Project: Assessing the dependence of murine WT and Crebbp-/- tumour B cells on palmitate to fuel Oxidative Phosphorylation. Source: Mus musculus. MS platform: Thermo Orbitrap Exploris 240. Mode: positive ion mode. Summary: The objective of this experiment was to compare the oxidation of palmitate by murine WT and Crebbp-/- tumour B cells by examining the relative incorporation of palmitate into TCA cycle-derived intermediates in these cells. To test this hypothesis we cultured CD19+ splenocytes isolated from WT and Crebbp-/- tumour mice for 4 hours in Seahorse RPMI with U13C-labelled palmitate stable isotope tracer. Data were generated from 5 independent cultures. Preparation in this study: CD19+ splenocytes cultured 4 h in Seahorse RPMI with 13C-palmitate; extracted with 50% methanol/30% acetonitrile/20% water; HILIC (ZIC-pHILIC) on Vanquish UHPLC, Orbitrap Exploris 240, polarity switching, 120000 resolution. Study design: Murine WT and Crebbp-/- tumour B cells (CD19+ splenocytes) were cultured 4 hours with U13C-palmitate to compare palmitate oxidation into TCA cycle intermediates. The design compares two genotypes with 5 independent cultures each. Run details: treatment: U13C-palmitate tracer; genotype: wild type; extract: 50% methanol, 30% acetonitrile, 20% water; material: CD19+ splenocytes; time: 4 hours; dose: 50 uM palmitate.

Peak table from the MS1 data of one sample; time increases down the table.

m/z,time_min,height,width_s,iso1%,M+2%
506.206,2.65,1.4e5,11,-,-
173.092,2.65,9.8e4,5,-,-
158.081,2.65,6.9e4,12,-,-
168.066,2.67,9.5e4,8,-,-
332.331,2.68,8.1e5,13,24,-
430.389,2.68,1.4e5,13,-,-
440.149,2.68,8.8e4,5,-,-
229.061,2.68,6.7e4,6,-,-
245.113,2.68,5.5e4,21,-,-
138.066,2.68,5.0e4,8,-,-
261.160,2.70,1.0e5,17,-,-
491.209,2.70,5.3e4,7,-,-
421.200,2.70,5.2e4,19,-,-
342.218,2.70,4.5e4,8,-,-
280.121,2.71,4.1e5,9,12,-
96.064,2.71,1.2e5,29,-,-
152.071,2.71,5.2e4,8,-,-
492.187,2.71,4.8e4,13,-,-
194.118,2.73,8.0e5,18,-,-
150.112,2.73,4.6e4,5,-,-
215.094,2.76,1.6e5,6,-,-
212.108,2.76,6.5e4,13,-,-
212.139,2.76,6.3e4,9,-,-
426.182,2.76,5.8e4,12,-,-
392.288,2.76,4.5e4,7,-,-
378.072,2.77,4.6e4,6,-,-
284.331,2.79,6.6e4,13,-,-
244.154,2.81,6.0e4,12,-,-
340.619,2.81,5.3e4,24,-,-
656.755,2.81,5.2e4,19,-,-
340.123,2.82,8.6e4,18,-,-
72.081,2.82,5.7e4,47,-,-
166.975,2.82,5.6e4,57,-,-
212.088,2.84,3.5e5,15,-,-
461.139,2.84,9.3e4,28,-,-
656.253,2.85,4.4e5,26,29,-
550.709,2.85,1.9e5,24,-,-
323.175,2.85,1.1e5,30,-,-
215.094,2.87,1.6e5,10,-,-
402.358,2.87,1.2e5,20,-,-
128.107,2.87,4.8e4,29,-,-
339.621,2.88,3.1e5,68,-,-
467.147,2.88,6.1e4,44,-,-
445.667,2.90,1.1e5,25,-,-
100.077,2.90,9.6e4,5,-,-
179.064,2.90,5.4e4,137,-,-
194.085,2.91,9.0e5,23,-,-
446.169,2.91,2.2e5,28,-,-
236.168,2.91,1.8e5,9,-,-
212.033,2.91,7.1e4,28,-,-
658.249,2.91,6.6e4,25,-,-
182.072,2.93,9.6e4,10,-,-
551.211,2.93,9.1e4,24,-,-
212.089,2.95,3.3e5,19,-,-
453.188,2.95,8.4e4,12,-,-
309.181,2.95,5.3e4,46,-,-
339.170,2.96,6.6e4,7,-,-
408.369,2.96,5.7e4,46,-,-
242.100,2.98,1.7e5,10,-,-
180.065,2.98,1.5e5,10,-,-
867.341,2.98,5.3e4,24,-,-
175.133,2.98,4.5e4,56,-,-
150.113,2.99,8.2e4,13,-,-
227.200,2.99,7.4e4,240,-,-
492.187,2.99,4.9e4,6,-,-
372.319,2.99,4.5e4,87,-,-
100.077,3.01,9.9e4,7,-,-
152.047,3.01,6.0e4,32,-,-
178.123,3.02,3.9e5,60,-,-
447.161,3.02,1.3e5,28,-,-
283.263,3.04,4.5e4,49,-,-
616.288,3.05,5.5e4,27,-,-
299.258,3.07,6.9e4,40,-,-
249.123,3.12,4.8e4,38,-,-
194.085,3.13,8.6e5,11,-,-
194.118,3.13,8.0e5,19,-,-
479.192,3.13,8.0e5,11,20,4
276.181,3.13,3.7e5,12,-,-
212.090,3.13,3.2e5,15,-,-
282.201,3.13,1.8e5,13,-,-
144.066,3.13,5.1e4,9,-,-
212.099,3.15,7.9e5,6,-,-
212.103,3.15,3.1e5,11,-,-
634.172,3.15,8.4e4,10,-,-
401.102,3.16,1.6e5,10,-,-
539.669,3.16,6.0e4,13,-,-
277.184,3.18,4.7e4,10,-,-
212.089,3.20,3.4e5,23,-,-
612.190,3.20,9.0e4,11,-,-
157.170,3.20,8.9e4,36,-,-
212.079,3.20,5.8e4,15,-,-
423.084,3.21,8.1e4,10,-,-
255.232,3.21,7.6e4,91,-,-
452.395,3.23,6.2e4,182,-,-
206.154,3.23,4.6e4,36,-,-
274.165,3.24,4.5e4,12,-,-
605.135,3.26,5.1e4,26,-,-
189.139,3.26,4.5e4,71,-,-
186.124,3.27,4.9e5,59,-,-
136.062,3.27,1.2e5,14,-,-
317.154,3.27,4.7e4,73,-,-
212.139,3.29,6.4e4,21,-,-
179.126,3.29,6.4e4,44,-,-
326.160,3.29,4.5e4,29,-,-
194.085,3.30,9.4e5,7,-,-
339.170,3.30,9.8e4,3,-,-
188.128,3.30,4.6e4,20,-,-
152.047,3.32,4.6e4,8,-,-
241.144,3.32,4.5e4,14,-,-
212.137,3.35,7.0e4,65,-,-
536.141,3.35,6.7e4,11,-,-
230.118,3.37,4.9e4,161,-,-
114.055,3.38,4.5e4,74,-,-
210.134,3.40,3.6e5,11,11,-
212.089,3.40,3.5e5,20,-,-
212.109,3.43,5.5e4,14,-,-
195.123,3.44,7.6e4,39,-,-
237.185,3.44,5.7e4,178,-,-
215.094,3.46,1.6e5,50,-,-
103.087,3.48,7.6e5,5,-,-
98.071,3.48,3.2e5,4,-,-
114.066,3.48,2.8e5,9,-,-
101.071,3.48,1.5e5,4,-,-
124.087,3.48,1.3e5,7,-,-
110.071,3.48,9.6e4,7,-,-
339.170,3.48,4.7e4,14,-,-
325.154,3.49,7.2e4,10,-,-
221.149,3.49,7.0e4,14,-,-
220.145,3.51,2.0e5,13,-,-
166.072,3.51,1.0e5,10,-,-
218.139,3.52,8.8e5,13,-,-
219.142,3.52,3.6e5,11,-,-
421.200,3.52,4.7e4,79,-,-
194.118,3.54,8.4e5,41,-,-
242.158,3.55,6.6e4,34,-,-
180.087,3.55,4.9e4,144,-,-
340.619,3.55,4.6e4,23,-,-
167.091,3.57,5.0e4,11,-,-
100.078,3.58,7.7e4,7,-,-
84.045,3.58,4.6e4,19,-,-
241.155,3.60,3.9e5,262,-,-
229.155,3.63,1.1e5,15,-,-
120.081,3.65,2.2e5,11,-,-
377.174,3.65,9.3e4,8,-,-
189.073,3.66,2.1e5,13,-,-
192.087,3.71,7.1e4,21,-,-
194.085,3.74,9.3e5,9,-,-
182.085,3.74,1.1e5,30,-,-
212.108,3.74,6.9e4,16,-,-
212.089,3.77,3.2e5,44,-,-
253.264,3.77,4.6e4,24,-,-
319.055,3.79,1.0e5,10,-,-
530.143,3.80,7.3e4,12,-,-
759.223,3.80,5.1e4,144,56,-
251.185,3.80,5.0e4,89,-,-
309.181,3.82,4.8e4,12,-,-
241.216,3.83,7.2e4,176,-,-
298.115,3.83,5.3e4,13,-,-
194.085,3.85,8.3e5,5,-,-
215.094,3.85,1.4e5,7,-,-
325.154,3.85,6.5e4,9,-,-
214.127,3.85,4.5e4,85,-,-
85.076,3.88,3.1e5,4,-,-
98.071,3.88,2.3e5,4,-,-
103.087,3.88,2.2e5,5,-,-
114.066,3.88,9.4e4,12,-,-
251.201,3.90,4.7e4,179,-,-
239.102,3.94,1.3e5,6,-,-
212.105,3.94,1.2e5,14,-,-
253.180,3.94,5.3e4,155,-,-
137.046,3.96,3.2e5,9,-,-
331.186,3.96,4.7e4,49,-,-
199.097,3.96,4.6e4,49,-,-
215.094,3.97,1.6e5,29,-,-
410.216,3.97,6.1e4,20,-,-
212.110,3.97,5.6e4,21,-,-
212.078,3.97,5.3e4,24,-,-
512.416,3.97,4.9e4,69,-,-
174.112,3.97,4.8e4,27,-,-
242.223,3.97,4.5e4,12,-,-
511.108,3.99,7.9e4,20,-,-
573.174,3.99,7.4e4,15,-,-
194.102,3.99,7.1e4,52,-,-
362.086,3.99,5.3e4,12,-,-
564.214,4.00,8.0e4,20,38,-
194.118,4.02,8.5e5,16,-,-
212.090,4.02,3.0e5,23,-,-
432.183,4.02,8.4e4,13,-,-
212.138,4.02,6.8e4,36,-,-
271.227,4.02,5.0e4,98,-,-
342.169,4.03,8.0e5,16,13,-
472.176,4.03,6.3e5,17,17,10
499.187,4.03,1.6e5,11,-,-
283.070,4.03,9.5e4,14,-,-
661.282,4.03,7.7e4,16,-,-
654.128,4.03,5.6e4,8,-,-
513.106,4.03,4.9e4,16,-,-
353.126,4.03,4.7e4,15,-,-
477.205,4.05,7.3e5,11,15,8
458.670,4.05,1.1e5,21,-,-
